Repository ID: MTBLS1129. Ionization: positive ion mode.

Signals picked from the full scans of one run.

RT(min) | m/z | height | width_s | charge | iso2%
4.59 | 255.010 | 2.5e3 | 8 | - | -
4.59 | 232.203 | 2.2e3 | 2 | - | -
4.59 | 236.999 | 4.1e3 | 5 | - | -
4.60 | 287.173 | 7.1e3 | 3 | - | -
4.60 | 282.903 | 3.1e3 | 3 | - | -
4.60 | 231.910 | 5.1e3 | 8 | - | -
4.61 | 82.014 | 5.2e3 | 304 | - | -
4.62 | 272.933 | 8.3e3 | 7 | - | -
4.62 | 367.136 | 6.5e3 | 3 | - | -
4.62 | 165.047 | 6.0e3 | 60 | - | -
4.62 | 316.248 | 2.5e3 | 2 | - | -
4.62 | 219.896 | 3.1e3 | 3 | - | -
4.63 | 759.572 | 2.3e3 | 24 | - | -
4.64 | 250.177 | 1.2e4 | 7 | 1 | -
4.64 | 239.966 | 8.0e3 | 8 | - | -
4.64 | 168.026 | 3.1e3 | 15 | - | -
4.64 | 282.907 | 3.1e3 | 4 | - | -
4.64 | 229.142 | 2.8e3 | 2 | - | -
4.65 | 761.592 | 2.5e3 | 5 | - | -
4.66 | 279.092 | 8.5e3 | 52 | - | -
4.66 | 126.991 | 4.2e3 | 8 | - | -
4.66 | 301.076 | 3.8e3 | 72 | - | -
4.67 | 761.586 | 2.9e3 | 12 | - | -
4.67 | 261.114 | 3.3e3 | 5 | - | -
4.68 | 219.899 | 3.0e3 | 3 | - | -
4.68 | 362.192 | 2.7e3 | 3 | - | -
4.69 | 271.188 | 8.8e3 | 3 | - | -
4.69 | 169.977 | 2.4e3 | 27 | - | -
4.70 | 101.953 | 3.7e3 | 3 | - | -
4.71 | 344.212 | 3.0e3 | 3 | 1 | -
4.73 | 282.907 | 3.5e3 | 10 | - | -
4.73 | 308.126 | 3.3e3 | 3 | - | -
4.74 | 229.139 | 2.9e3 | 9 | - | -
4.75 | 237.002 | 4.6e3 | 3 | - | -
4.75 | 261.110 | 2.8e3 | 19 | - | -
4.75 | 111.010 | 2.1e3 | 141 | - | -
4.76 | 219.896 | 3.0e3 | 6 | - | -
4.76 | 141.958 | 4.5e3 | 2 | - | -
4.76 | 147.035 | 3.8e3 | 61 | - | -
4.77 | 156.041 | 7.3e3 | 246 | - | -
4.77 | 229.142 | 2.7e3 | 3 | - | -
4.77 | 255.010 | 2.5e3 | 9 | - | -
4.77 | 236.999 | 4.2e3 | 15 | - | -
4.77 | 103.955 | 3.0e3 | 37 | - | -
4.77 | 790.554 | 2.4e3 | 31 | 1 | -
4.77 | 204.891 | 2.1e3 | 14 | - | -
4.78 | 359.290 | 4.8e3 | 3 | - | -
4.78 | 206.190 | 2.8e3 | 3 | - | -
4.78 | 232.927 | 7.0e3 | 326 | - | -
4.78 | 231.907 | 5.1e3 | 8 | - | -
4.78 | 282.903 | 3.0e3 | 3 | - | -
4.79 | 90.526 | 4.7e3 | 159 | - | -
4.79 | 256.954 | 3.1e3 | 46 | - | -
4.79 | 241.976 | 2.4e3 | 3 | - | -
4.80 | 158.961 | 9.7e3 | 170 | - | -
4.80 | 257.975 | 3.1e3 | 6 | - | -
4.81 | 231.910 | 4.9e3 | 6 | - | -
4.81 | 784.579 | 2.3e3 | 30 | - | -
4.82 | 219.899 | 3.1e3 | 4 | - | -
4.82 | 229.142 | 2.7e3 | 3 | - | -
4.82 | 355.261 | 2.1e3 | 3 | - | -
4.83 | 301.076 | 3.1e3 | 38 | - | -
4.83 | 761.587 | 2.7e3 | 12 | - | -
4.83 | 239.966 | 7.4e3 | 3 | - | -
4.83 | 218.974 | 2.5e3 | 13 | - | -
4.84 | 229.139 | 2.7e3 | 4 | - | -
4.84 | 260.925 | 2.4e3 | 85 | - | -
4.84 | 787.600 | 2.1e3 | 2 | - | -
4.84 | 398.760 | 2.2e3 | 36 | - | -
4.85 | 278.027 | 2.8e3 | 14 | - | -
4.86 | 365.278 | 4.9e3 | 2 | 1 | -
4.86 | 240.232 | 3.5e3 | 3 | - | -
4.86 | 343.293 | 3.2e3 | 3 | - | -
4.86 | 309.132 | 2.4e3 | 3 | - | -
4.86 | 239.969 | 7.5e3 | 3 | - | -
4.87 | 216.089 | 2.1e3 | 4 | - | -
4.87 | 255.157 | 3.2e3 | 3 | - | -
4.87 | 273.955 | 3.2e3 | 11 | - | -
4.87 | 298.043 | 2.6e3 | 7 | - | -
4.88 | 217.107 | 2.1e3 | 4 | - | -
4.89 | 282.903 | 3.3e3 | 4 | - | -
4.89 | 257.979 | 3.0e3 | 4 | - | -
4.89 | 350.140 | 2.8e3 | 3 | - | -
4.90 | 219.899 | 3.1e3 | 3 | - | -
4.90 | 256.266 | 2.5e3 | 3 | - | -
4.91 | 301.284 | 3.2e3 | 2 | - | -
4.91 | 491.234 | 2.8e3 | 3 | - | -
4.91 | 96.961 | 2.3e3 | 172 | - | -
4.93 | 272.936 | 7.4e3 | 3 | - | -
4.93 | 188.918 | 2.3e3 | 252 | - | -
4.93 | 241.976 | 2.1e3 | 3 | - | -
4.93 | 288.291 | 3.7e3 | 3 | - | -
4.93 | 318.302 | 2.6e3 | 2 | - | -
4.94 | 239.966 | 8.0e3 | 8 | - | -
4.94 | 255.013 | 2.4e3 | 8 | - | -
4.94 | 231.910 | 4.8e3 | 6 | - | -
4.94 | 225.911 | 3.3e3 | 51 | - | -
4.94 | 219.896 | 2.9e3 | 3 | - | -
4.95 | 126.990 | 4.3e3 | 29 | - | -
4.95 | 257.975 | 3.1e3 | 5 | - | -
